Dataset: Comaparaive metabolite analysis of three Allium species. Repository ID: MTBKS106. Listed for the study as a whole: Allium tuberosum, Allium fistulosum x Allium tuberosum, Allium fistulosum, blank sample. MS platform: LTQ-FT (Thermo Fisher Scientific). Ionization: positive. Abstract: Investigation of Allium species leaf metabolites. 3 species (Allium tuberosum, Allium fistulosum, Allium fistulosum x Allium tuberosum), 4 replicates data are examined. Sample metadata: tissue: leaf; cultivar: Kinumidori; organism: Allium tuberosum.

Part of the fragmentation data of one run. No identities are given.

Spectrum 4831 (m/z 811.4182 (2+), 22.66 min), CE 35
1165.5787:12%
1164.5864:15%
1065.4822:7%
801.7962:7%
794.0899:6%
793.2568:7%
788.0809:18%
737.4770:19%
736.6000:100%
722.5766:12%
680.9368:14%
680.1086:52%
666.5358:7%
665.8340:7%

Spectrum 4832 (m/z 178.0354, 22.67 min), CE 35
160.1294:3%
149.0901:18%
146.1740:17%
136.1669:14%
135.1444:27%
121.1126:100%
109.1217:7%
108.1064:14%
107.1036:37%
96.1190:10%
95.1155:30%
93.1018:7%
81.0634:9%

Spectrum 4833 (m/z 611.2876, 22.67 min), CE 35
579.3267:8%
578.2363:30%
450.2145:23%
449.1660:100%
448.1526:42%
437.2199:11%
399.1998:16%
398.2363:95%
397.2151:45%
369.1622:11%
366.2188:13%
365.2835:7%
196.1902:7%
195.0903:15%

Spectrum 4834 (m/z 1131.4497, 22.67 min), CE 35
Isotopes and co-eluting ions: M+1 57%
1113.3795:38%
1109.8210:22%
1099.4454:100%
1094.6189:32%
1087.2107:20%
1081.3296:87%
976.1528:19%
969.1390:22%
937.4315:21%
846.4365:29%
814.5739:25%
807.3452:25%
757.3713:52%
560.3081:21%

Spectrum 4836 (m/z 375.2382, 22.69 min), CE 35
366.1895:6%
361.1723:9%
359.0721:21%
357.1331:26%
352.1495:11%
347.1016:15%
343.2406:10%
331.0833:11%
329.0799:14%
308.0356:100%
269.1232:8%
237.0508:6%
213.0759:33%
177.1982:22%

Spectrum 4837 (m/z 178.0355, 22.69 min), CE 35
150.1801:10%
149.1058:17%
146.0456:14%
136.1278:14%
135.0894:28%
122.1529:42%
121.0933:100%
108.0924:11%
107.0820:40%
95.1172:28%
93.0845:5%
81.0712:12%

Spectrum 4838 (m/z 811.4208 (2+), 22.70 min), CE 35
1221.5197:6%
1165.6121:11%
1164.6753:15%
1065.5264:8%
801.7798:6%
793.2373:7%
788.1484:21%
737.5104:19%
736.5755:100%
722.6747:15%
680.4975:29%
679.8652:24%
666.5424:7%
665.8537:8%

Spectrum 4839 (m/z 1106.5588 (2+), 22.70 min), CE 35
1856.9944:96%
1855.8561:34%
1838.4347:18%
1501.6804:27%
1500.6781:29%
1345.3787:17%
1344.1748:14%
1076.0372:11%
1062.2627:100%
1053.3788:58%
996.9464:17%
928.8101:15%
920.0221:18%
868.5262:13%

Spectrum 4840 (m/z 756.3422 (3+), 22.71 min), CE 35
933.0643:8%
924.5418:8%
922.3157:8%
744.4079:10%
741.3220:16%
735.5304:8%
726.6049:100%
720.9268:23%
717.8120:19%
717.1212:73%
689.3732:15%
688.7003:35%
637.4023:13%
599.6749:18%

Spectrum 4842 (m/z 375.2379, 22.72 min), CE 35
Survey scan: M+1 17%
361.2289:12%
359.1273:17%
357.2681:24%
352.2183:17%
346.4153:12%
343.3449:6%
338.7707:8%
328.9798:11%
308.0777:100%
239.0524:9%
237.1246:8%
213.1679:66%
195.1568:10%
177.1298:48%

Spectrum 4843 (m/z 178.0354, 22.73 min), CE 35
150.1651:4%
149.1245:16%
146.0700:6%
135.1812:26%
121.1071:100%
107.0839:33%
96.1189:3%
95.0871:25%
93.0824:4%

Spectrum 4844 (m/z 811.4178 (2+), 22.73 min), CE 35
1221.6580:5%
1165.4883:11%
1164.5149:15%
1065.5073:8%
801.8460:6%
794.1353:5%
793.1290:7%
788.1545:19%
737.4732:22%
736.5630:100%
722.6155:14%
680.5136:29%
679.7850:29%
666.0521:11%
